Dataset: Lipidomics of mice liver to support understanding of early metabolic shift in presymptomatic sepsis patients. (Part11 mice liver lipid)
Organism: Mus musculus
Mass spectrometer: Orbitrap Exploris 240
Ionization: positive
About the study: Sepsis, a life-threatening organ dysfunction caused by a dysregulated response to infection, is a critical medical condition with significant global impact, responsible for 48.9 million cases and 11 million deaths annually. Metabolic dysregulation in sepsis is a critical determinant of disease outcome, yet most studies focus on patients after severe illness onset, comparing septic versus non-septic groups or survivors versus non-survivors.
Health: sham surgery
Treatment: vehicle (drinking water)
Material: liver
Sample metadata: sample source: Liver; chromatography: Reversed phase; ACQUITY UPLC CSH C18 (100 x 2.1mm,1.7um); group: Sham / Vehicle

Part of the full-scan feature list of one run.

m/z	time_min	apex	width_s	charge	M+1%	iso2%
371.240	5.71	3.4e5	9	1	26	-
575.503	5.71	2.9e5	6	1	38	-
440.358	5.71	1.7e5	60	-	-	-
806.493	5.71	1.6e5	7	1	73	-
929.511	5.71	1.5e5	5	-	-	-
742.539	5.71	1.5e5	6	1	51	-
873.481	5.72	1.7e5	4	-	-	-
812.523	5.73	5.1e5	7	1	57	-
714.215	5.73	3.3e5	7	1	70	54
864.231	5.73	2.7e5	6	1	75	58
857.514	5.73	2.2e5	6	-	-	-
438.379	5.73	2.0e5	74	-	-	-
228.105	5.73	1.9e5	78	-	-	-
558.421	5.73	1.4e5	16	-	-	-
742.245	5.74	1.2e6	5	1	64	54
752.521	5.74	2.0e5	7	1	53	-
836.199	5.75	6.4e5	6	1	78	75
557.456	5.75	1.6e5	13	1	55	-
867.230	5.75	1.5e5	4	-	-	-
826.536	5.77	2.3e5	6	1	60	-
954.243	5.81	2.0e5	8	1	87	64
940.228	5.82	6.4e5	7	1	84	81
968.260	5.82	5.5e5	7	1	89	81
912.197	5.83	1.1e6	7	1	89	79
689.559	5.84	5.3e5	7	1	37	10
810.528	5.85	1.8e5	10	1	60	-
371.101	5.86	4.7e5	7	1	29	15
445.120	5.86	1.8e5	8	1	40	-
654.247	5.87	4.5e5	6	-	-	-
655.248	5.87	3.3e5	6	1	64	24
878.575	5.89	9.5e5	7	1	50	14
861.549	5.89	2.5e5	6	1	43	14
883.531	5.89	2.0e5	7	1	49	-
601.519	5.91	2.0e5	6	-	-	-
517.903	5.94	2.1e5	7	1	33	-
762.180	5.95	1.2e6	7	1	71	61
790.212	5.95	7.4e5	7	1	67	59
818.240	5.95	1.7e5	5	1	69	73
783.109	5.95	1.6e5	6	-	-	-
804.225	5.96	2.4e5	6	1	69	53
